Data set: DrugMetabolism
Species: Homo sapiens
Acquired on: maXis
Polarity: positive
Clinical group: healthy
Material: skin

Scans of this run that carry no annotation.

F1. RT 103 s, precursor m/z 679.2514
365.136 100.0
337.106 51.6
366.141 33.4
338.111 16.4
366.176 6.4
281.053 5.0
326.818 4.8
451.149 4.8
383.093 4.6
393.073 4.6
382.853 4.4
377.290 4.3
398.903 4.1
270.132 3.9
257.075 3.7
520.491 3.7
564.049 3.7
367.095 3.6
558.876 3.6
222.879 3.4
339.108 3.2
389.097 3.2
410.959 3.2
444.028 3.2
588.856 3.2
243.098 3.0
518.898 3.0
164.912 2.8
285.149 2.8
517.947 2.8
578.869 2.8
665.188 2.8

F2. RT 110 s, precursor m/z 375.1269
375.128 100.0
149.058 50.3
357.200 14.0
281.296 9.6
195.124 9.4
223.971 8.2
185.033 7.6
315.131 7.3
299.094 6.7
255.117 6.4
105.029 6.1
160.984 6.1
313.107 6.1
247.035 5.8
249.091 5.8
358.120 5.8
149.010 5.3
177.091 5.3
246.974 5.3
339.045 5.3
140.040 5.0
257.094 5.0
329.103 4.7

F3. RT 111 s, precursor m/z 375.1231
375.126 100.0
149.057 78.6
87.035 10.2
213.073 9.2
315.127 9.2
248.019 8.8
325.169 8.5
286.117 8.2
329.108 8.2
217.070 7.5
295.025 7.5
267.054 7.1
147.001 6.8
325.067 6.8
287.078 6.1
261.113 5.4

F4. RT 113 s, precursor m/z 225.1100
225.108 100.0
136.924 19.1
106.032 10.0
221.033 10.0
174.084 8.4
127.100 7.0
199.961 7.0
155.068 6.7
134.102 6.4
193.044 6.4
203.079 5.7
192.061 5.3
197.023 5.3
197.972 5.3
209.119 5.3
209.151 5.3

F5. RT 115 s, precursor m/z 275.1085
275.110 100.0
259.119 11.0
259.058 9.7
266.143 9.7
181.942 9.0
129.089 8.0
174.971 8.0
242.116 7.7
232.039 7.3
229.944 7.0
106.034 6.7
159.090 6.7
168.101 6.7
187.091 6.7
205.990 6.7
251.050 6.7
247.204 6.0
256.111 6.0
138.050 5.7
209.057 5.3

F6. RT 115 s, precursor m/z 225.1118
161.099 100.0
192.063 98.3
105.030 68.5
203.071 56.2
209.076 56.2
213.044 56.2
156.045 50.9
138.052 47.4
171.055 47.4
187.076 47.4
123.008 43.9
147.116 43.9
121.024 42.1
121.097 42.1
145.094 40.4
151.040 38.6
180.045 38.6
167.104 35.1
175.949 35.1
157.119 33.3
186.073 33.3
209.102 31.6
140.913 29.8
220.991 29.8

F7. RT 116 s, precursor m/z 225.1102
225.107 100.0
105.026 11.2
208.107 8.8
142.058 8.3
134.093 7.6
204.060 7.6
121.105 7.1
127.107 6.1
190.017 6.1
178.085 5.9
207.121 5.9
183.078 5.6
163.027 5.1
207.090 5.1
176.981 4.9
192.065 4.9
195.062 4.9
180.121 3.9

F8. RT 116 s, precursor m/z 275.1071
275.110 100.0
244.243 11.0
138.055 10.1
253.173 9.5
191.085 8.9
120.041 7.7
209.085 7.4
256.167 7.4
197.910 7.1
123.043 6.8
179.996 6.8
193.121 6.8
217.101 6.8
125.092 6.4
251.031 6.4
256.081 6.4
174.983 5.8
217.027 5.8
221.101 5.8
205.066 5.2
214.959 4.9

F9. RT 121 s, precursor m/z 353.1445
145.047 100.0
127.036 86.8
163.057 61.9
103.036 49.1
271.080 18.6
307.105 18.4
85.024 11.9
105.030 10.1
97.023 8.8
289.087 5.9
99.041 5.5
86.027 5.1
187.062 5.1
202.057 5.0
258.058 4.5
146.053 4.4
322.119 4.3
351.104 4.0
166.082 3.8
183.103 3.8
273.067 3.8
351.158 3.8
252.027 3.6
237.059 3.5
291.132 3.5
157.048 3.4
276.069 3.4
205.064 3.3
83.045 3.1
173.129 3.1
351.207 3.1
117.046 3.0
233.045 3.0
250.065 3.0
167.068 2.9
265.066 2.9

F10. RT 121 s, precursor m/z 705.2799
307.103 100.0
163.057 99.1
145.046 70.8
335.131 49.4
289.092 22.2
375.121 19.7
365.134 15.0
127.036 11.7
308.105 11.7
146.047 11.5
372.114 10.5
271.083 10.2
366.137 9.8
164.050 8.3
358.174 8.3
353.158 7.3
376.131 7.1
548.646 7.0
103.026 6.8
188.065 6.0
265.053 5.6
349.098 5.6
355.261 5.5
205.068 5.3
272.088 5.3
331.063 5.3
373.111 5.3
290.089 5.1
548.683 5.1
570.153 5.1
177.065 4.9
309.110 4.9
353.105 4.9
396.125 4.9
496.117 4.9
165.061 4.7

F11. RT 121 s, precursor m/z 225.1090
225.109 100.0
205.052 11.7
207.139 5.3
190.996 4.7
182.101 4.6
173.033 4.3
190.949 4.0
186.955 3.7
173.130 3.6
140.032 3.5
175.119 3.5
183.031 3.5
183.052 3.5
131.084 3.4
215.000 3.4
175.050 3.3
83.078 3.2
209.163 3.2
213.978 3.2
197.009 3.0
181.013 2.9
209.095 2.9
129.088 2.8
206.115 2.7
119.081 2.6
149.093 2.3
172.004 2.2
115.067 2.0

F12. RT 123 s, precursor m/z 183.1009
165.086 100.0
159.964 47.1
123.075 42.2
155.102 36.9
137.093 33.8
141.960 33.3
125.060 22.2
177.978 19.6
131.063 18.2
166.095 16.4
151.047 15.1
95.084 13.8
97.058 13.8
147.075 13.8
87.041 13.3
138.094 13.3
176.970 13.3
166.055 12.4
173.061 12.4
126.062 12.0
93.064 11.6
100.920 11.6
137.114 11.6
90.941 10.2
139.073 10.2
118.936 9.3
123.054 8.9
161.944 8.9
161.966 8.9
168.044 8.9
107.078 8.0
136.069 8.0
113.957 7.1
